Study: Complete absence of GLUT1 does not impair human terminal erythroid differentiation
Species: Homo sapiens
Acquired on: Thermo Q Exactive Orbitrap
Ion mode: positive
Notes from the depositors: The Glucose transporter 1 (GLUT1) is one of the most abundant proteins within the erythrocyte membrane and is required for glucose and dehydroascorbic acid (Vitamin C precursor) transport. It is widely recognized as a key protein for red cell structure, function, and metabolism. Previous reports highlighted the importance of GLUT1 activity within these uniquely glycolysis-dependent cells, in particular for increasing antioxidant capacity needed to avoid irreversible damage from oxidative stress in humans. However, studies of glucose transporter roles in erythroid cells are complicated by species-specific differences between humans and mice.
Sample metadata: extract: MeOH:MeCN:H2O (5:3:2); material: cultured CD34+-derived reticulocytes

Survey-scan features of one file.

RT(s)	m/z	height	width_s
3	97.0098	9.1e3	3
4	178.0354	7.6e3	3
5	193.1224	6.6e3	8
6	760.2205	8.8e3	7
6	151.1481	8.3e3	24
6	113.9408	7.2e3	12
6	307.2116	6.6e3	5
6	162.0761	6.5e3	3
6	142.9911	6.5e3	4
6	147.0763	8.2e3	2
6	129.1388	7.2e3	11
7	195.1016	1.2e4	5
7	112.0397	6.1e3	4
7	119.0818	1.1e4	3
7	97.0098	1.0e4	6
7	66.4917	8.1e3	4
7	183.9619	8.0e3	7
7	596.1361	7.4e3	7
7	187.1341	6.5e3	3
8	704.2109	7.6e3	6
8	124.9565	6.6e3	7
10	146.0811	7.7e3	7
10	232.9800	6.7e3	6
10	152.0706	8.5e3	7
10	88.1128	8.4e3	10
10	172.1695	6.9e3	17
10	103.0395	6.3e3	4
11	90.0090	1.6e4	4
11	184.9693	8.8e3	10
11	160.9724	6.9e3	7
11	152.0473	7.7e3	21
12	195.1014	1.4e4	8
12	226.9545	8.9e3	10
12	556.1728	6.7e3	7
13	313.2733	9.0e3	11
14	221.0843	9.5e3	5
14	174.9567	9.1e3	6
14	111.1173	7.1e3	6
14	164.9300	8.6e3	22
14	668.1763	7.9e3	5
14	276.8963	7.8e3	11
14	131.9510	7.6e3	5
14	155.9671	7.5e3	5
14	81.0151	7.4e3	3
14	596.1362	7.4e3	12
15	99.0142	5.6e4	26
15	538.1634	8.0e3	15
15	152.9624	8.0e3	17
15	411.0933	8.0e3	15
15	165.0911	7.1e3	14
15	149.9528	1.2e4	19
15	115.0393	7.8e3	4
15	164.0015	7.5e3	3
15	181.1222	7.2e3	10
16	87.5064	1.6e4	23
17	156.9824	8.3e3	14
17	151.9496	8.2e3	11
17	100.0874	8.0e3	5
17	704.2110	7.3e3	7
17	195.1378	7.1e3	6
17	155.0703	7.0e3	7
17	429.0883	1.0e4	25
17	611.1849	7.9e3	6
17	113.0349	7.3e3	9
17	307.2116	7.3e3	6
17	269.2473	6.8e3	3
17	178.0354	6.6e3	12
18	289.9658	9.4e3	7
18	135.0806	8.4e3	10
18	155.0814	7.2e3	5
18	112.0397	6.6e3	8
19	195.1009	1.3e4	9
19	103.0394	7.0e3	8
20	106.0503	7.4e3	4
20	126.0664	6.8e3	10
20	129.9529	6.7e3	9
20	95.0610	6.7e3	5
20	79.0424	6.5e3	6
20	213.1483	7.5e3	5
21	91.0281	8.7e3	3
21	68.0504	7.3e3	6
21	112.0509	6.5e3	6
21	173.1171	6.4e3	5
21	760.2195	6.3e3	6
22	133.0972	7.4e3	5
23	97.0099	9.2e3	3
23	155.9671	7.1e3	9
24	90.0089	1.6e4	3
24	86.0845	9.1e3	15
24	555.1755	8.2e3	3
24	106.0503	7.1e3	3
24	146.9802	6.4e3	7
25	79.0550	9.1e3	16
25	226.9545	6.4e3	3
26	90.0086	1.3e4	3
26	508.1882	9.1e3	8
26	142.0975	8.9e3	9
26	145.1224	8.4e3	18
26	66.4916	7.3e3	6
26	165.0910	7.2e3	3
26	91.0549	6.6e3	8
27	135.0029	8.9e3	26
27	142.9480	8.6e3	9
27	111.1172	8.5e3	9
27	232.9800	8.2e3	15
27	611.1847	7.8e3	5
27	173.1171	7.8e3	4
27	164.9299	7.4e3	3
27	152.0705	7.2e3	8
27	411.0932	7.2e3	4
27	160.9647	6.7e3	4
28	313.2731	7.2e3	5
28	178.0354	6.8e3	4
28	289.9658	8.2e3	7
28	156.9745	8.0e3	3
28	97.9919	7.8e3	3
28	167.9985	7.1e3	7
29	90.0086	1.6e4	5
29	195.9121	8.1e3	4
29	142.9386	7.7e3	15
30	295.1179	3.7e4	4
30	297.1151	2.4e4	3
30	172.1695	6.9e3	6
30	630.1912	6.8e3	3
31	81.5213	7.7e4	4
31	331.0924	2.1e4	2
31	238.1295	1.9e4	17
31	103.0871	1.8e4	5
31	265.1444	1.5e4	2
31	113.9407	1.0e4	6
31	184.1445	8.8e3	24
32	293.1185	8.7e4	3
32	303.1474	6.7e4	2
32	87.0923	5.5e4	19
32	117.0661	4.1e4	5
32	88.5097	3.8e4	3
32	256.1340	3.7e4	1
32	197.1032	2.5e4	7
32	320.3018	2.0e4	1
32	137.0822	1.9e4	6
32	195.1018	1.8e4	5
32	119.0818	1.5e4	8
32	169.1698	1.3e4	1
32	89.0716	1.3e4	17
32	68.0504	1.2e4	2
32	146.0811	9.7e3	14
32	71.5755	2.1e5	3
32	141.1385	1.8e5	5
32	102.6173	1.7e5	3
32	70.0660	1.3e5	4
32	186.1963	1.3e5	3
32	80.0887	6.9e4	3
32	205.4378	6.2e4	2
32	90.0090	3.8e4	2
32	96.0562	1.6e4	16
32	77.0019	1.5e4	3
32	103.0507	9.5e3	15
32	94.5447	8.0e4	2
32	68.9943	6.3e4	4
32	261.1687	5.1e4	2
32	99.6024	3.7e4	2
32	202.2277	3.3e4	3
32	113.1094	2.4e4	3
33	271.1975	1.5e5	3
33	90.5076	1.3e5	4
33	258.1445	4.0e4	2
33	65.0739	1.4e5	3
33	78.0815	1.1e5	4
33	127.0956	5.8e4	1
33	91.5053	5.3e4	4
33	165.1128	4.7e4	2
33	86.0927	4.6e4	3
33	187.6233	4.5e4	2
33	144.9569	3.5e4	2
33	179.9810	3.4e4	1
33	207.9852	2.7e4	2
33	263.1463	2.9e5	3
33	71.5316	2.6e5	2
33	123.0792	2.5e5	2
33	141.0063	2.4e5	2
33	243.6496	1.5e5	2
33	117.9907	1.4e5	2
33	188.1154	1.3e5	2
33	143.0036	1.1e5	2
33	118.0352	9.9e4	2
33	307.6526	9.5e4	3
33	89.1080	9.0e4	3
33	343.1443	8.9e4	1
33	231.9706	8.3e4	1
33	86.0789	7.3e4	2
33	80.5404	7.3e4	2
33	119.9878	7.1e4	2
33	234.1810	6.9e4	2
33	159.0137	6.6e4	2
33	213.9600	6.4e4	1
33	297.1347	6.4e4	1
33	91.5430	6.3e4	2
33	95.5461	6.1e4	1
33	179.9904	5.9e4	2
33	136.0243	5.5e4	2
33	69.9838	5.4e4	2
33	233.9678	4.8e4	1
33	141.0508	4.6e4	1
33	76.0221	4.5e4	1
33	221.1240	4.5e4	2
33	193.1083	4.3e4	2
33	162.4408	4.1e4	2
33	161.9800	3.7e4	2
33	178.6181	3.6e4	2
33	103.1234	3.5e4	2
33	169.0457	3.3e4	1
33	232.9226	3.3e4	2
33	246.1194	3.1e4	1
34	86.9934	3.1e5	2
34	101.0256	3.1e5	2
34	265.0152	2.9e5	2
34	218.9834	2.8e5	2
34	94.5473	2.8e5	2
34	158.1651	2.6e5	4
34	172.1806	2.3e5	4
34	124.0413	2.0e5	2
34	75.0331	1.8e5	2
34	91.0147	1.5e5	2
34	268.9476	1.4e5	2
34	229.0987	1.2e5	2
34	94.5921	1.2e5	2
34	86.0971	1.1e5	3
34	75.0925	1.1e5	4
34	124.0245	1.0e5	2
34	214.1399	1.0e5	2
34	66.0198	9.6e4	2
34	89.5456	9.5e4	2
34	98.0969	9.1e4	3
34	139.0977	8.5e4	2
34	183.1490	8.1e4	3
34	119.0142	7.9e4	1
34	220.9809	7.7e4	2
34	142.0349	7.5e4	2
34	255.9385	7.2e4	2
34	65.0119	6.9e4	2
34	270.9448	6.9e4	1
34	80.0351	6.4e4	2
34	105.0037	6.3e4	2
34	150.0990	6.1e4	2
34	161.0294	5.2e4	2
34	269.9484	5.2e4	1
34	132.5785	4.9e4	2
34	88.9909	4.9e4	1
34	254.9864	4.6e4	1
34	115.1232	4.4e4	3
34	297.6357	4.3e4	1
34	244.9466	4.1e4	2
34	195.6209	3.8e4	1
34	165.0508	3.8e4	1
34	240.9527	3.7e4	1
34	159.0170	3.4e4	2
34	91.0065	3.0e4	1
34	227.9443	2.9e4	2
34	308.0906	2.8e4	1
34	127.1231	1.1e5	4
34	115.0869	6.2e4	2
34	114.0609	4.4e4	1
34	67.0551	3.6e4	2
34	144.1018	2.4e4	2
34	318.9370	2.6e5	1
34	133.0972	1.9e5	4
34	168.1470	1.8e5	2
34	250.9496	1.7e5	2
34	268.9600	1.4e5	1
34	386.9242	1.3e5	1
34	216.2201	4.0e4	2
35	628.8545	2.4e5	2
35	476.9061	2.3e5	2
35	492.8797	2.2e5	2
35	544.8932	2.2e5	2
35	169.0946	2.1e5	2
35	696.8415	1.7e5	1
35	147.1622	1.3e5	4
35	236.9046	1.3e5	2
35	680.8683	1.3e5	1
35	220.9305	1.3e5	1
35	576.8414	1.1e5	1
35	456.8405	9.7e4	1
35	306.8893	9.3e4	1
35	117.1025	7.4e4	3
35	198.1962	6.0e4	3
35	440.8665	2.8e5	2
35	560.8673	1.9e5	2
35	320.8659	1.6e5	2
35	372.8792	1.6e5	2
35	177.0609	1.4e5	2
35	508.8541	1.2e5	1
35	213.2072	6.0e4	3
35	600.8342	2.6e5	1
35	838.8374	2.5e5	1
35	200.0405	2.5e5	2
35	954.7461	2.2e5	1
35	229.1545	2.2e5	4
35	298.1869	2.0e5	3
35	616.8082	2.0e5	1
35	684.7958	1.8e5	1
35	850.7200	1.6e5	1
35	776.7919	1.5e5	1
35	804.7976	1.3e5	1
35	195.0796	1.3e5	4
35	872.7842	1.2e5	1
35	179.0926	9.9e4	7
36	623.0063	2.9e5	1
36	208.8838	2.9e5	1
36	654.9539	2.7e5	1
36	548.8208	2.7e5	1
36	532.8467	2.6e5	1
36	586.9668	2.6e5	1
36	292.8448	2.5e5	1
36	792.7668	2.4e5	1
36	708.8054	2.4e5	1
36	328.8840	2.4e5	1
36	207.0505	2.1e5	2
36	496.8082	2.0e5	1
36	358.8338	1.9e5	1
36	860.7529	1.9e5	1
36	782.7339	1.9e5	1
36	344.8582	1.9e5	1
36	216.0145	1.8e5	2
36	632.7822	1.5e5	1
36	670.9284	1.4e5	1
36	714.7462	1.3e5	1
36	700.7705	1.2e5	1
36	278.8691	1.2e5	1
36	312.9101	9.9e4	1
36	100.0636	7.9e4	3
36	255.9776	2.9e5	1
36	188.1756	2.6e5	4
36	279.1288	1.5e5	1
36	181.9614	9.5e4	2
36	413.2658	8.3e4	2
37	134.0189	2.9e5	1
37	222.9879	2.6e5	2
37	659.0662	2.6e5	1
37	691.0144	2.5e5	1
37	677.0378	2.5e5	1
37	165.9876	2.5e5	2
37	633.0559	2.4e5	2
37	149.9928	2.1e5	1
37	178.0586	1.9e5	3
37	192.9986	1.9e5	2
37	303.0373	1.8e5	2
37	140.0681	1.7e5	4
37	603.1049	1.7e5	1
37	177.0245	1.3e5	3
37	456.9455	3.1e5	1
37	446.9084	2.9e5	1
37	608.8043	2.9e5	1
37	476.9132	2.9e5	1
37	458.9423	2.8e5	1
37	99.0926	2.6e5	1
37	506.8645	2.6e5	2
37	619.0797	2.5e5	1
37	759.2665	2.5e5	2
37	553.1158	2.4e5	1
37	550.8460	2.4e5	1
37	448.9054	2.3e5	2
37	530.8775	2.3e5	1
37	388.9498	2.3e5	2
37	546.8514	2.3e5	2
37	590.8325	2.3e5	1
37	492.8873	2.2e5	2
37	178.0086	2.1e5	3
37	418.9547	2.1e5	2
37	164.0293	2.1e5	3
37	504.8668	2.1e5	2
37	180.0032	2.0e5	3
37	604.8102	1.9e5	1
37	564.8222	1.9e5	1
37	155.0426	1.8e5	3
37	100.9174	1.7e5	2
37	287.2437	1.7e5	1
37	534.8718	1.6e5	2
37	562.8257	1.6e5	2
37	402.9801	1.5e5	1
37	508.8613	1.4e5	2
37	390.9467	1.4e5	2
37	664.7644	1.4e5	1
37	693.0115	1.4e5	2
37	588.8368	1.3e5	1
37	296.8208	1.3e5	4
37	620.7844	1.3e5	2
37	156.0266	1.3e5	3
37	638.7551	1.2e5	2
37	516.8982	1.1e5	2
37	215.9644	9.8e4	3
37	666.7624	9.6e4	1
37	264.9726	9.6e4	2
37	679.0817	8.5e4	2
37	157.1335	8.4e4	2
37	346.7269	3.1e5	2
37	404.6854	3.1e5	2
37	606.8071	3.1e5	2
37	216.8330	3.1e5	2
37	420.6592	3.1e5	1
